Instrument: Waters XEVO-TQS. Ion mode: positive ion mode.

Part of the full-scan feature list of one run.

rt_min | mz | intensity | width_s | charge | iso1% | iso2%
19.34 | 166.745 | 5.5e6 | 22 | - | - | -
19.34 | 314.661 | 5.4e6 | 104 | - | - | -
19.34 | 146.200 | 5.2e6 | 51 | - | - | -
19.34 | 166.169 | 4.9e6 | 130 | - | - | -
19.34 | 336.871 | 4.9e6 | 47 | - | - | -
19.34 | 227.038 | 4.6e6 | 25 | - | - | -
19.39 | 131.671 | 8.4e6 | 155 | - | - | -
19.39 | 305.188 | 7.6e6 | 275 | - | - | -
19.39 | 275.170 | 7.5e6 | 199 | - | - | -
19.39 | 243.039 | 7.3e6 | 139 | - | - | -
19.39 | 242.847 | 6.9e6 | 171 | - | - | -
19.39 | 242.655 | 6.8e6 | 92 | - | - | -
19.39 | 223.966 | 6.7e6 | 47 | - | - | -
19.39 | 275.234 | 6.6e6 | 218 | - | - | -
19.39 | 146.776 | 6.5e6 | 307 | - | - | -
19.39 | 242.719 | 6.0e6 | 171 | - | - | -
19.39 | 59.793 | 5.8e6 | 165 | - | - | -
19.39 | 155.160 | 5.6e6 | 60 | - | - | -
19.39 | 314.597 | 5.6e6 | 73 | - | - | -
19.39 | 251.552 | 5.6e6 | 82 | - | - | -
19.39 | 211.165 | 5.6e6 | 117 | - | - | -
19.39 | 130.198 | 5.5e6 | 35 | - | - | -
19.39 | 60.177 | 5.3e6 | 177 | - | - | -
19.39 | 229.150 | 4.6e6 | 63 | - | - | -
19.44 | 132.247 | 9.1e6 | 177 | - | - | -
19.44 | 226.270 | 8.6e6 | 104 | - | - | -
19.44 | 311.589 | 8.2e6 | 221 | - | - | -
19.44 | 275.106 | 7.6e6 | 171 | - | - | -
19.44 | 225.566 | 7.5e6 | 114 | - | - | -
19.44 | 312.357 | 7.4e6 | 180 | - | - | -
19.44 | 314.917 | 7.3e6 | 225 | - | - | -
19.44 | 125.270 | 7.1e6 | 196 | - | - | -
19.44 | 359.017 | 6.7e6 | 468 | - | - | -
19.44 | 315.173 | 6.4e6 | 142 | - | - | -
19.44 | 305.316 | 6.1e6 | 146 | - | - | -
19.44 | 210.013 | 5.7e6 | 114 | - | - | -
19.44 | 286.883 | 5.4e6 | 73 | - | - | -
19.44 | 287.011 | 5.4e6 | 32 | - | - | -
19.44 | 146.584 | 5.3e6 | 120 | - | - | -
19.44 | 201.820 | 5.0e6 | 16 | - | - | -
19.44 | 312.933 | 5.0e6 | 98 | - | - | -
19.44 | 145.752 | 4.1e6 | 76 | - | - | -
19.49 | 132.311 | 8.2e6 | 108 | - | - | -
19.49 | 242.975 | 6.9e6 | 161 | - | - | -
19.49 | 146.136 | 6.1e6 | 76 | - | - | -
19.49 | 59.857 | 6.1e6 | 127 | - | - | -
19.49 | 345.576 | 6.0e6 | 165 | - | - | -
19.49 | 154.840 | 5.9e6 | 161 | - | - | -
19.49 | 129.878 | 5.4e6 | 32 | - | - | -
19.49 | 202.076 | 5.2e6 | 155 | - | - | -
19.49 | 129.942 | 4.9e6 | 38 | - | - | -
19.49 | 314.533 | 4.8e6 | 22 | - | - | -
19.49 | 386.027 | 4.7e6 | 70 | - | - | -
19.49 | 265.825 | 4.6e6 | 41 | - | - | -
19.49 | 209.821 | 4.6e6 | 54 | - | - | -
19.49 | 313.829 | 4.5e6 | 13 | - | - | -
19.49 | 286.819 | 4.1e6 | 32 | - | - | -
19.55 | 311.653 | 9.4e6 | 218 | - | - | -
19.55 | 303.716 | 8.7e6 | 142 | - | - | -
19.55 | 274.786 | 8.6e6 | 180 | - | - | -
19.55 | 304.484 | 8.0e6 | 171 | - | - | -
19.55 | 346.024 | 7.7e6 | 225 | - | - | -
19.55 | 274.722 | 7.6e6 | 218 | - | - | -
19.55 | 182.235 | 7.4e6 | 278 | - | - | -
19.55 | 182.299 | 7.1e6 | 79 | - | - | -
19.55 | 243.103 | 7.0e6 | 142 | - | - | -
19.55 | 154.968 | 6.7e6 | 174 | - | - | -
19.55 | 314.085 | 6.4e6 | 51 | - | - | -
19.55 | 201.948 | 6.2e6 | 92 | - | - | -
19.55 | 146.904 | 6.1e6 | 320 | - | - | -
19.55 | 59.729 | 6.0e6 | 22 | - | - | -
19.55 | 413.229 | 5.6e6 | 44 | - | - | -
19.55 | 210.653 | 5.3e6 | 123 | - | - | -
19.55 | 361.449 | 5.1e6 | 38 | - | - | -
19.55 | 330.854 | 5.0e6 | 123 | - | - | -
19.55 | 314.213 | 4.9e6 | 35 | - | - | -
19.55 | 314.405 | 4.7e6 | 19 | - | - | -
19.55 | 260.641 | 4.7e6 | 28 | - | - | -
19.55 | 313.893 | 4.7e6 | 35 | - | - | -
19.55 | 413.165 | 4.6e6 | 47 | - | - | -
19.55 | 349.992 | 4.4e6 | 19 | - | - | -
19.55 | 330.919 | 4.4e6 | 127 | - | - | -
19.60 | 150.360 | 9.3e6 | 60 | - | - | -
19.60 | 345.832 | 7.7e6 | 231 | - | - | -
19.60 | 346.216 | 7.4e6 | 180 | - | - | -
19.60 | 314.981 | 7.3e6 | 231 | - | - | -
19.60 | 150.424 | 7.2e6 | 22 | - | - | -
19.60 | 130.070 | 6.8e6 | 41 | - | - | -
19.60 | 314.149 | 6.6e6 | 13 | - | - | -
19.60 | 304.676 | 6.4e6 | 247 | - | - | -
19.60 | 147.096 | 5.5e6 | 259 | - | - | -
19.60 | 304.612 | 5.4e6 | 171 | - | - | -
19.60 | 130.134 | 5.2e6 | 57 | - | - | -
19.60 | 275.298 | 5.2e6 | 38 | - | - | -
19.60 | 346.280 | 5.2e6 | 199 | - | - | -
19.60 | 385.899 | 5.1e6 | 82 | - | - | -
19.60 | 171.866 | 5.1e6 | 66 | - | - | -
19.60 | 171.994 | 4.9e6 | 57 | - | - | -
19.60 | 202.012 | 4.9e6 | 79 | - | - | -
19.60 | 166.041 | 4.8e6 | 32 | - | - | -
19.60 | 385.835 | 4.8e6 | 44 | - | - | -
19.60 | 210.077 | 4.5e6 | 47 | - | - | -
19.65 | 412.909 | 6.1e6 | 44 | - | - | -
19.65 | 301.156 | 6.1e6 | 73 | - | - | -
19.65 | 171.930 | 6.0e6 | 28 | - | - | -
19.65 | 154.712 | 5.5e6 | 16 | - | - | -
19.70 | 280.674 | 8.6e6 | 139 | - | - | -
19.70 | 281.250 | 6.9e6 | 95 | - | - | -
19.76 | 314.789 | 5.9e6 | 168 | - | - | -
19.81 | 268.578 | 5.3e6 | 35 | - | - | -
19.81 | 194.268 | 5.2e6 | 41 | - | - | -
19.81 | 300.644 | 5.0e6 | 28 | - | - | -
19.86 | 280.995 | 9.2e6 | 127 | - | - | -
19.86 | 280.930 | 9.2e6 | 193 | - | - | -
19.86 | 281.122 | 9.0e6 | 142 | - | - | -
19.86 | 281.187 | 7.8e6 | 139 | - | - | -
19.86 | 228.830 | 6.8e6 | 54 | - | - | -
19.86 | 336.935 | 5.5e6 | 221 | - | - | -
19.86 | 281.315 | 4.6e6 | 22 | - | - | -
19.92 | 280.610 | 6.4e6 | 66 | - | - | -
19.92 | 280.546 | 6.0e6 | 51 | - | - | -
19.97 | 280.802 | 9.4e6 | 136 | - | - | -
19.97 | 164.633 | 5.3e6 | 25 | - | - | -
19.97 | 385.963 | 4.6e6 | 73 | - | - | -
20.02 | 280.866 | 9.4e6 | 133 | - | - | -
20.02 | 281.058 | 8.6e6 | 171 | - | - | -
20.02 | 229.214 | 6.0e6 | 44 | - | - | -
20.02 | 81.234 | 5.5e6 | 25 | - | - | -
20.07 | 334.695 | 5.4e6 | 32 | - | - | -
20.07 | 172.122 | 5.2e6 | 47 | - | - | -
20.07 | 81.299 | 4.9e6 | 19 | - | - | -
20.07 | 335.015 | 4.1e6 | 19 | - | - | -
20.13 | 334.311 | 5.7e6 | 133 | - | - | -
20.13 | 386.027 | 4.6e6 | 22 | - | - | -
20.18 | 184.859 | 4.2e6 | 28 | - | - | -
20.23 | 336.999 | 5.3e6 | 32 | - | - | -
20.23 | 286.947 | 5.0e6 | 28 | - | - | -
20.28 | 172.058 | 5.3e6 | 85 | - | - | -
20.28 | 334.823 | 5.2e6 | 19 | - | - | -
20.28 | 288.099 | 4.5e6 | 22 | - | - | -
20.34 | 300.836 | 6.2e6 | 193 | - | - | -
20.39 | 122.198 | 7.1e6 | 142 | - | - | -
20.39 | 261.153 | 6.1e6 | 136 | - | - | -
20.39 | 300.772 | 6.0e6 | 250 | - | - | -
20.39 | 260.705 | 4.8e6 | 25 | - | - | -
20.39 | 171.738 | 4.5e6 | 32 | - | - | -
20.39 | 329.126 | 4.3e6 | 25 | - | - | -
20.44 | 121.686 | 6.7e6 | 114 | - | - | -
20.44 | 412.653 | 6.4e6 | 25 | - | - | -
20.44 | 300.900 | 6.2e6 | 259 | - | - | -
20.44 | 102.100 | 5.8e6 | 38 | - | - | -
20.44 | 412.589 | 4.9e6 | 22 | - | - | -
20.50 | 413.293 | 8.9e6 | 73 | - | - | -
20.50 | 412.781 | 8.3e6 | 177 | - | - | -
20.50 | 413.229 | 8.1e6 | 44 | - | - | -
20.50 | 122.262 | 6.4e6 | 108 | - | - | -
20.50 | 146.648 | 5.6e6 | 89 | - | - | -
20.50 | 310.117 | 4.7e6 | 16 | - | - | -
20.50 | 182.299 | 4.0e6 | 32 | - | - | -
20.55 | 413.357 | 7.9e6 | 44 | - | - | -
20.55 | 122.070 | 7.7e6 | 253 | - | - | -
20.55 | 81.491 | 7.1e6 | 41 | - | - | -
20.55 | 203.164 | 4.7e6 | 32 | - | - | -
20.60 | 412.845 | 8.9e6 | 190 | - | - | -
20.60 | 412.717 | 7.9e6 | 47 | - | - | -
20.60 | 81.234 | 7.8e6 | 41 | - | - | -
20.60 | 81.171 | 7.6e6 | 76 | - | - | -
20.60 | 183.323 | 4.9e6 | 28 | - | - | -
20.65 | 122.134 | 7.1e6 | 253 | - | - | -
20.65 | 229.214 | 5.5e6 | 54 | - | - | -
20.71 | 121.878 | 8.4e6 | 136 | - | - | -
20.71 | 260.961 | 7.1e6 | 47 | - | - | -
20.71 | 121.814 | 6.8e6 | 136 | - | - | -
20.71 | 358.633 | 5.1e6 | 19 | - | - | -
20.71 | 146.584 | 4.5e6 | 16 | - | - | -
20.76 | 121.942 | 8.9e6 | 177 | - | - | -
20.76 | 309.797 | 4.6e6 | 35 | - | - | -
20.81 | 81.299 | 6.2e6 | 79 | - | - | -
20.81 | 359.273 | 6.1e6 | 206 | - | - | -
20.81 | 81.683 | 5.8e6 | 76 | - | - | -
20.87 | 228.830 | 7.7e6 | 215 | - | - | -
20.87 | 171.930 | 5.4e6 | 79 | - | - | -
20.92 | 81.619 | 7.4e6 | 92 | - | - | -
20.92 | 171.994 | 7.0e6 | 57 | - | - | -
20.92 | 315.109 | 6.2e6 | 85 | - | - | -
20.92 | 288.035 | 6.0e6 | 44 | - | - | -
20.92 | 202.908 | 5.6e6 | 73 | - | - | -
20.92 | 81.427 | 5.6e6 | 28 | - | - | -
20.92 | 288.995 | 5.3e6 | 35 | - | - | -
20.92 | 265.697 | 4.8e6 | 28 | - | - | -
20.92 | 135.959 | 4.8e6 | 22 | - | - | -
20.97 | 152.536 | 8.1e6 | 272 | - | - | -
20.97 | 287.971 | 5.8e6 | 51 | - | - | -
20.97 | 199.836 | 4.6e6 | 25 | - | - | -
21.02 | 193.948 | 9.4e6 | 297 | - | - | -
21.02 | 194.076 | 8.9e6 | 326 | - | - | -
21.02 | 81.555 | 6.7e6 | 85 | - | - | -
21.02 | 199.772 | 6.0e6 | 60 | - | - | -
21.02 | 252.256 | 5.4e6 | 41 | - | - | -
21.02 | 386.027 | 5.2e6 | 22 | - | - | -
